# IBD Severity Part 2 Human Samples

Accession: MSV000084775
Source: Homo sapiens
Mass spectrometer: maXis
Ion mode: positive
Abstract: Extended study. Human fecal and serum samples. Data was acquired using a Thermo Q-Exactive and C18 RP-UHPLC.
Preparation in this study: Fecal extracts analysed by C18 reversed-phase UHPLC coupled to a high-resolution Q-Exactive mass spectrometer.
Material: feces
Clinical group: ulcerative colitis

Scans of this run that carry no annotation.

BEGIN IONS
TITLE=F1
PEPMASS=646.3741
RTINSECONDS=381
644.011 100
89.060 28
221.139 20
102.067 18
166.091 17
177.117 17
133.087 13
190.096 10
254.138 9
124.076 9
233.137 9
265.164 8
490.253 8
113.060 8
627.273 7
509.254 7
87.044 7
179.099 7
117.089 6
131.072 6
155.101 6
349.185 6
END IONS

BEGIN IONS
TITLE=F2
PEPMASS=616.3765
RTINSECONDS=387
133.087 100
89.061 70
124.080 63
168.106 47
188.102 44
146.095 35
177.113 33
166.091 33
232.127 26
613.310 23
199.124 22
233.093 22
175.092 20
224.923 18
192.102 17
254.139 17
END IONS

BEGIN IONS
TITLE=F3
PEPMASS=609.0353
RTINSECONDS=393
311.140 100
133.085 41
166.090 36
313.158 34
89.060 30
124.080 30
146.098 27
177.115 26
144.076 26
102.067 23
189.107 15
280.822 12
236.130 12
179.106 11
80.056 11
606.504 11
END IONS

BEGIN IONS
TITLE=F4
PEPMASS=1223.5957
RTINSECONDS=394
611.288 100
612.286 40
613.297 24
313.152 6
614.287 4
END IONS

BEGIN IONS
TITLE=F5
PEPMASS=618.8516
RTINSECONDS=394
540.007 100
477.991 44
558.016 32
455.988 25
393.974 17
475.997 17
413.976 12
415.973 10
177.111 9
133.085 9
541.012 8
289.944 7
329.964 7
457.988 6
102.068 5
331.960 5
89.062 5
353.963 5
333.953 5
351.963 5
166.093 4
559.023 4
END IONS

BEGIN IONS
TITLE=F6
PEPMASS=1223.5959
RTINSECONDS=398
611.287 100
612.292 33
613.299 30
614.303 16
615.311 5
1223.586 5
END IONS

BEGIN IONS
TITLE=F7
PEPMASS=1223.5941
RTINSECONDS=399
611.281 100
612.292 45
613.302 34
614.303 19
501.350 5
1051.849 5
612.219 5
615.301 4
END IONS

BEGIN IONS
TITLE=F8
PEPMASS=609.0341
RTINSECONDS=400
313.156 100
133.086 22
311.141 16
102.067 15
124.080 10
89.060 6
299.152 5
188.103 5
221.142 4
300.143 4
177.113 4
113.062 4
117.092 4
375.198 3
581.114 3
161.124 3
449.243 3
END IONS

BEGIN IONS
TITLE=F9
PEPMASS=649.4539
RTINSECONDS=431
649.449 100
188.102 16
144.079 14
177.110 12
133.087 8
166.088 7
210.116 7
335.123 6
557.846 5
253.142 5
516.953 5
END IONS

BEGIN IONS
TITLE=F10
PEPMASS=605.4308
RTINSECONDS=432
605.426 100
133.087 13
166.089 11
313.159 6
80.057 5
144.078 5
254.145 4
322.870 3
603.357 3
471.776 3
598.506 3
END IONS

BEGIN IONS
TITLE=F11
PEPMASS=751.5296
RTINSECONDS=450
408.870 100
END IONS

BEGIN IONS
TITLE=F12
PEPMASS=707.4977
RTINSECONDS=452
707.493 100
168.105 8
END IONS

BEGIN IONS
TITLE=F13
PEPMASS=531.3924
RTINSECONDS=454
531.387 100
346.828 2
END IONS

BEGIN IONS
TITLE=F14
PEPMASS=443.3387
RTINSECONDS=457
443.334 100
440.386 2
END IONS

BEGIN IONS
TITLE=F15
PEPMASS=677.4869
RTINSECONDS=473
677.482 100
200.951 12
89.060 9
178.115 9
613.339 6
144.076 6
317.169 6
236.124 6
226.950 6
END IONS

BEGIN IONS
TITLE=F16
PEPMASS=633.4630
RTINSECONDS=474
633.454 100
177.111 6
144.079 6
281.133 5
631.392 4
END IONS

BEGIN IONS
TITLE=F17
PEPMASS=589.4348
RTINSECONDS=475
589.427 100
133.084 7
190.923 6
END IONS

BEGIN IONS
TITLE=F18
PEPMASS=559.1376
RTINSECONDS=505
559.132 100
301.209 5
73.047 5
419.158 5
162.139 4
END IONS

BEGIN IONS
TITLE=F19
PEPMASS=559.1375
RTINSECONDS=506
559.132 100
227.042 4
301.062 2
223.062 2
300.060 2
357.073 1
124.081 1
224.067 1
END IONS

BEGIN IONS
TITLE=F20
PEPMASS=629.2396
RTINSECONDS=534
331.103 100
343.102 30
332.104 22
344.101 7
89.059 5
333.102 4
END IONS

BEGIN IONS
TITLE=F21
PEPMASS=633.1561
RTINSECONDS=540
633.149 100
357.065 4
373.097 2
300.077 2
358.073 2
301.058 2
356.074 1
225.066 1
133.089 1
177.112 1
287.008 1
361.024 1
362.031 1
520.260 1
225.043 1
355.072 1
124.084 1
166.094 1
227.044 1
618.385 1
111.121 1
223.066 1
END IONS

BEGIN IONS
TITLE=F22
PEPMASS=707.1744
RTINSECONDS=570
707.169 100
356.067 3
301.068 3
355.074 3
372.102 2
359.023 2
223.066 2
64.980 1
446.712 1
END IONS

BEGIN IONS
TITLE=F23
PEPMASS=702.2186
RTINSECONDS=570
355.073 100
356.072 62
371.100 57
359.028 55
429.088 51
223.063 50
297.081 34
357.066 33
300.061 27
360.028 24
372.106 19
281.051 18
446.120 18
373.108 17
430.089 16
224.065 16
445.122 15
341.018 13
373.079 13
167.056 12
282.056 11
431.083 11
END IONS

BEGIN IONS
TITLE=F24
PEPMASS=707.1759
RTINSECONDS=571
707.169 100
355.075 4
356.070 3
285.012 3
357.071 2
361.024 2
299.064 2
373.094 2
223.062 1
358.070 1
91.059 1
342.770 1
454.927 1
430.086 1
360.017 1
306.030 1
END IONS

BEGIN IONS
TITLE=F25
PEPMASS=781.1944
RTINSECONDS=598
781.190 100
223.063 11
357.071 8
355.072 7
371.100 5
356.077 5
297.085 5
359.032 4
358.065 4
429.093 4
360.032 3
430.094 3
73.047 3
299.065 3
372.099 2
373.091 2
431.093 2
301.059 2
80.948 2
225.057 2
298.085 2
267.996 2
END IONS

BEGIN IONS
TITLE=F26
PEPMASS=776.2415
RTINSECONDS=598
355.071 100
299.062 35
371.101 34
356.069 31
429.090 31
223.065 21
372.105 19
359.024 16
431.085 14
357.069 12
281.053 11
430.090 11
373.106 11
298.081 10
415.037 9
149.045 9
447.123 8
445.110 7
341.024 7
285.007 7
225.042 7
297.080 6
END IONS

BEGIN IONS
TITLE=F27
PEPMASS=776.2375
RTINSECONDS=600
355.070 100
371.100 78
356.073 75
299.067 50
429.090 39
359.032 35
430.093 33
445.120 32
372.102 32
285.011 31
223.063 26
300.057 22
225.063 21
281.053 21
357.065 18
360.033 17
282.054 17
373.099 15
224.064 13
341.015 13
297.084 12
503.105 11
END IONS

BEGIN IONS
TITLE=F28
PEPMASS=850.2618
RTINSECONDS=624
355.071 100
371.103 67
356.074 39
429.092 26
357.069 26
223.065 25
372.104 24
430.092 24
299.062 23
359.030 18
373.099 15
445.120 13
297.084 12
447.125 10
281.052 10
431.090 10
301.059 9
446.118 8
167.057 8
341.022 6
503.103 6
207.033 5
END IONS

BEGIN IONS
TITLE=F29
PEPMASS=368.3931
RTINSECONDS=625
368.393 100
88.079 13
114.094 12
102.093 9
111.080 5
116.108 5
END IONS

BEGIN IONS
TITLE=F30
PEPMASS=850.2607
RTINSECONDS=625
355.072 100
371.104 77
429.090 44
356.073 35
299.062 27
357.070 26
223.065 26
372.106 23
359.032 23
445.123 22
297.083 15
373.098 13
430.092 13
281.052 13
446.128 11
300.065 10
341.023 8
503.107 7
285.016 6
415.041 6
149.046 6
447.116 6
END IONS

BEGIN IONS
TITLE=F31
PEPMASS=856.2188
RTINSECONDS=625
856.211 100
357.072 30
356.072 21
371.105 19
355.067 18
373.098 18
431.095 16
299.065 15
372.101 14
223.067 12
359.030 11
301.068 10
358.069 10
447.112 9
359.064 8
429.092 8
430.086 7
360.031 7
361.028 7
445.120 6
374.092 5
342.020 5
END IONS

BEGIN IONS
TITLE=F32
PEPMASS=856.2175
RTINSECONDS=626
856.210 100
355.072 53
357.075 50
371.103 29
372.105 24
373.100 21
356.078 16
429.094 15
445.124 12
361.051 12
299.063 11
374.098 11
223.063 11
446.125 9
358.067 9
430.093 9
301.063 8
359.029 8
298.087 8
447.124 8
360.036 8
149.049 8
END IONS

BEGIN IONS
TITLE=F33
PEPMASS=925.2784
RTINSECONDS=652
355.073 100
371.106 62
429.094 44
356.079 38
359.029 30
445.125 28
430.093 25
299.065 24
223.068 23
357.065 19
341.022 14
300.076 14
373.096 13
431.100 13
281.052 11
372.107 11
297.088 11
358.076 10
519.141 10
374.100 9
447.125 7
285.012 7
END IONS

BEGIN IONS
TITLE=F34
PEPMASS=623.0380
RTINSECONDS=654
623.039 100
540.008 72
477.999 28
558.022 21
455.990 15
475.999 15
393.971 13
289.946 7
415.975 7
122.993 7
541.015 6
237.114 6
458.005 6
413.979 6
80.951 5
619.384 5
352.946 5
311.951 5
476.995 5
351.967 5
478.991 4
END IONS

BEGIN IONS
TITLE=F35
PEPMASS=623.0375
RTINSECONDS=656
623.037 100
540.013 77
558.020 34
478.000 29
393.979 15
541.013 15
415.978 12
455.995 12
352.944 8
395.970 7
331.965 6
476.000 6
559.016 6
413.984 5
351.182 5
621.380 5
158.970 5
237.113 5
335.144 5
90.979 4
333.952 4
411.987 4
END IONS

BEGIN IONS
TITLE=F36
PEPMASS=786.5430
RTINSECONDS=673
124.088 100
122.098 21
664.467 20
663.460 17
607.404 15
608.405 12
495.268 9
551.339 9
552.341 8
125.092 7
783.541 6
226.957 5
311.146 5
783.193 5
218.920 4
488.965 4
439.213 4
179.111 4
END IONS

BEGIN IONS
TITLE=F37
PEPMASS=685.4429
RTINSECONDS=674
685.446 100
END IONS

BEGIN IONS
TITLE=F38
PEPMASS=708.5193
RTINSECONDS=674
607.400 100
663.464 78
551.334 74
495.274 45
664.468 38
608.404 31
552.337 29
496.278 23
665.460 9
497.282 8
226.952 6
553.332 6
191.036 5
191.069 5
267.125 5
163.072 5
158.971 4
234.176 4
128.959 4
502.986 4
437.201 4
END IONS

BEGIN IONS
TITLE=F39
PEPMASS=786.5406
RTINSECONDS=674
124.088 100
607.396 40
122.099 39
663.462 37
551.337 16
664.467 13
608.404 11
226.962 10
123.099 9
125.092 8
315.193 8
495.277 7
783.189 5
496.273 5
497.274 5
209.083 4
377.100 4
200.955 4
382.200 4
END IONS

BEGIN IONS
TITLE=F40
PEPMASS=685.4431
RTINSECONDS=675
685.446 100
END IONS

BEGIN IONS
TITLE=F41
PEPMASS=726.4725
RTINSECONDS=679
685.447 100
686.449 45
687.455 11
END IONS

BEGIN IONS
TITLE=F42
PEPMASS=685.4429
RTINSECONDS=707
685.450 100
226.955 7
179.113 3
148.989 3
481.260 3
683.552 3
375.013 3
216.931 3
158.968 3
441.179 3
227.107 2
137.062 2
439.210 2
255.175 2
362.975 2
481.171 2
END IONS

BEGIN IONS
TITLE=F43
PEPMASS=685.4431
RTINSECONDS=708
685.450 100
226.956 12
683.647 4
367.183 4
237.116 4
351.154 3
368.923 3
END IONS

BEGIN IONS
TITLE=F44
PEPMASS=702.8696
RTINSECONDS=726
226.956 100
362.931 20
158.967 17
90.978 8
294.949 7
200.957 6
427.877 4
430.919 3
372.982 3
227.972 3
359.902 3
END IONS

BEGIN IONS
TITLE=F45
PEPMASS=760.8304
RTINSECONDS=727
226.959 100
352.907 33
216.926 18
158.969 16
200.960 16
420.892 15
218.928 15
354.900 11
488.880 10
336.935 9
430.923 9
362.932 8
294.941 8
404.928 8
498.912 7
227.962 7
423.891 7
490.876 7
422.884 6
90.981 6
284.917 6
508.913 5
END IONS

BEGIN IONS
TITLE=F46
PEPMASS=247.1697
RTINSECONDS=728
124.090 100
148.090 16
107.063 10
83.062 9
125.093 6
165.118 4
149.092 3
66.036 3
END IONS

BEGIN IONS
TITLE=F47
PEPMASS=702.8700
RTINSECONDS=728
226.957 100
362.934 17
158.968 16
430.925 9
294.947 6
90.979 4
227.961 3
END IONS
